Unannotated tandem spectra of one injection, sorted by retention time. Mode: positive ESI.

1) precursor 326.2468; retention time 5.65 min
120.047:8 128.054:9 135.123:6 144.092:9 146.023:16 168.084:17 172.045:19 175.958:6 184.074:31 185.084:23 186.085:22 190.028:23 191.030:8 192.027:7 198.089:10 202.120:8 214.118:6 326.248:100

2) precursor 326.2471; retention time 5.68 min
137.004:6 146.032:9 159.068:22 172.077:12 173.086:4 175.069:5 182.090:4 184.076:19 185.082:16 186.090:10 190.035:13 198.097:6 217.076:4 228.145:8 236.088:5 313.944:5 324.231:4 326.250:100

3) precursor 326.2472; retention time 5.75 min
120.046:4 127.045:4 146.022:4 159.069:34 168.083:8 172.069:16 173.086:5 184.076:27 185.083:13 186.098:5 190.029:12 198.089:6 204.063:5 206.025:4 233.071:4 260.312:6 291.142:4 326.248:100

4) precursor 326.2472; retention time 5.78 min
120.040:6 146.026:6 155.066:6 159.066:23 172.069:28 173.078:8 175.066:7 184.075:18 185.084:33 186.094:8 187.090:5 190.030:10 198.089:8 202.110:6 213.075:6 245.102:7 259.100:6 326.248:100

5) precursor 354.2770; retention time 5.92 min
152.080:10 159.068:5 172.109:5 173.083:11 184.073:11 185.086:6 198.071:8 199.070:7 215.136:8 219.165:6 228.135:5 229.137:6 310.295:5 352.259:7 354.278:100

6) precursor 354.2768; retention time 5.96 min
159.068:7 167.142:9 168.141:5 170.080:6 172.090:16 173.002:8 173.078:8 184.073:7 199.095:8 242.149:5 254.157:5 294.928:6 352.258:14 354.275:100

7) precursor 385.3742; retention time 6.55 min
71.086:5 72.041:6 84.077:5 86.058:6 121.100:5 149.131:13 163.156:7 185.172:6 205.193:8 240.228:5 282.270:11 324.201:5 324.325:100 325.334:18 328.323:5 338.339:8 382.318:12 383.305:7

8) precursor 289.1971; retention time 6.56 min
118.064:6 146.062:18 147.066:14 158.056:11 160.070:9 175.063:100 176.065:7 186.058:39 187.055:12 188.073:20 189.070:6 201.071:10 202.081:9 214.127:8 230.112:8 286.179:26 287.183:43 289.195:72

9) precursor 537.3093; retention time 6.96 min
86.093:4 135.049:5 173.078:5 182.149:4 213.158:4 221.123:4 258.138:3 260.168:4 275.109:4 285.266:5 286.175:10 341.302:4 359.221:3 491.882:4 537.308:100

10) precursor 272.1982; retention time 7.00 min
145.054:26 159.067:100 160.061:32 168.116:22 172.076:27 172.910:16 175.062:80 176.081:21 184.071:88 185.081:95 186.064:29 189.079:19 198.085:12 228.087:18 270.185:72

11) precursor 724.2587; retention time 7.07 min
335.036:3 359.047:5 379.062:3 399.077:7 401.075:5 415.102:5 416.103:3 433.115:3 493.152:3 611.149:3 627.163:5 667.203:12 668.195:3 669.198:8 683.229:100 684.235:31 685.233:35 686.230:8

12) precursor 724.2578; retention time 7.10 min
359.048:5 361.035:6 369.076:4 399.067:5 415.111:7 433.121:4 435.107:4 549.219:4 627.173:5 667.200:16 668.196:7 669.193:7 683.235:100 684.233:35 685.229:42 686.223:8 721.341:5 722.358:4

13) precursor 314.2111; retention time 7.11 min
105.037:7 132.044:7 146.065:20 147.068:7 159.060:7 160.066:7 174.058:19 175.061:15 186.055:10 188.071:21 190.080:9 214.090:8 260.158:6 268.208:6 285.197:7 312.196:16 312.367:39 314.207:100

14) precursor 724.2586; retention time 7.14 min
223.052:3 226.943:3 333.028:3 359.053:7 381.078:4 399.076:4 401.066:4 415.110:6 435.116:3 627.164:3 629.167:3 667.202:14 668.191:4 669.196:6 683.233:100 684.235:32 685.231:45 686.235:9

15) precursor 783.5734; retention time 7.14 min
117.090:7 130.161:6 189.009:7 246.114:7 260.168:8 298.222:6 301.142:16 351.209:9 370.017:6 390.071:6 391.291:10 393.295:90 394.300:31 413.264:100 414.269:15 415.275:7 475.732:7 480.289:6

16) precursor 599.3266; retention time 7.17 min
158.956:2 179.084:2 243.114:2 258.172:2 259.152:2 260.167:17 261.174:4 286.184:9 287.187:2 289.189:2 304.330:2 314.210:2 316.231:2 504.031:2 581.375:2 584.083:2 597.282:2 599.328:100

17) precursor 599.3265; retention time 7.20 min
108.077:1 219.185:1 258.147:1 260.164:8 261.172:1 263.169:1 286.187:1 288.198:1 300.229:1 310.128:1 312.187:1 461.302:1 466.188:1 467.249:1 505.272:1 555.386:1 578.688:1 599.327:100

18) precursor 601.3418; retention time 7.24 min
235.051:2 260.165:1 285.095:1 286.194:1 287.187:2 288.203:1 445.369:1 451.240:1 461.206:1 508.994:1 543.616:1 553.379:1 586.333:1 598.418:1 598.889:2 599.175:1 599.325:16 601.344:100

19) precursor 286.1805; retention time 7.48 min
118.064:9 146.060:9 147.068:8 159.068:3 160.075:7 175.062:29 186.055:49 187.062:7 188.074:9 189.074:8 200.084:4 201.078:4 202.083:5 212.108:5 214.076:4 216.102:4 226.124:4 286.184:100

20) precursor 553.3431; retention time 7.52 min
196.066:8 219.136:7 260.157:16 269.031:7 286.180:11 286.289:8 288.190:8 292.120:6 298.343:11 299.349:8 385.149:7 417.057:6 441.204:9 497.276:100 498.278:34 499.301:6 550.623:45 551.640:39

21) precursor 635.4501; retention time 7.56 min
220.952:7 226.948:12 258.238:8 288.201:7 290.174:7 295.168:9 311.294:13 353.133:12 363.242:9 377.210:8 383.126:14 483.379:8 509.307:22 551.308:9 569.293:7 598.914:8 632.139:7 635.451:100

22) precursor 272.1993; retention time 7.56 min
118.057:5 159.065:48 160.066:5 172.071:22 175.062:25 184.076:38 185.080:14 186.076:12 187.085:7 200.076:8 201.078:7 214.127:6 256.152:7 270.180:46 272.199:100

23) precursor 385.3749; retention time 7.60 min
71.087:12 83.092:9 97.106:7 267.301:10 288.197:9 317.160:8 323.309:7 324.326:100 324.975:5 325.325:38 370.336:7 382.362:10 383.341:9

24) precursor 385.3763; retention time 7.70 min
128.103:9 151.153:7 323.703:5 324.322:100 325.322:21 338.331:7 382.341:9 382.440:18 383.429:5

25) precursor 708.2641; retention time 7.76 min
299.028:5 315.055:4 317.028:6 383.086:6 385.077:5 415.103:4 417.117:5 433.118:12 463.057:4 611.170:4 651.204:14 652.212:4 653.198:4 667.236:100 668.243:31 669.230:40 670.235:9 685.254:7

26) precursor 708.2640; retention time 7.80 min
260.188:7 279.109:8 286.171:8 299.018:8 315.062:10 341.269:10 371.157:9 383.081:10 433.117:16 445.031:14 463.058:10 639.434:7 651.201:14 653.212:9 667.237:100 668.232:15 669.229:54 671.228:8

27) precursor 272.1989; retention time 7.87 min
130.081:7 158.061:12 159.067:20 168.084:7 172.071:23 174.061:7 175.067:9 176.077:10 184.077:36 184.152:7 185.080:37 187.087:9 198.092:7 200.096:8 214.082:7 225.142:9 270.191:50 272.200:100

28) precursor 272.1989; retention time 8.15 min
159.068:73 160.079:12 168.092:8 172.083:6 173.020:9 175.068:8 184.073:100 185.082:24 186.084:14 188.065:20 198.090:8 240.161:13 269.285:10 270.185:67

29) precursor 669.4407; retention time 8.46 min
185.087:7 226.943:19 272.200:14 283.268:11 285.289:10 286.183:21 287.176:7 288.196:18 311.292:13 336.927:8 366.910:8 370.214:8 418.990:11 424.317:9 437.295:7 623.532:8 666.542:7 669.436:100

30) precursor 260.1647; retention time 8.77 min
146.064:17 147.068:36 158.056:18 159.069:16 162.056:40 175.062:100 186.059:32 188.072:27 198.089:13 200.058:14 201.105:14 230.151:25 234.943:27 252.950:13 258.146:26

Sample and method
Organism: Pseudomonas aeruginosa
Mass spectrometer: microTOF LC
Extract: ethyl acetate/methanol
Strain: PA14
Genotype: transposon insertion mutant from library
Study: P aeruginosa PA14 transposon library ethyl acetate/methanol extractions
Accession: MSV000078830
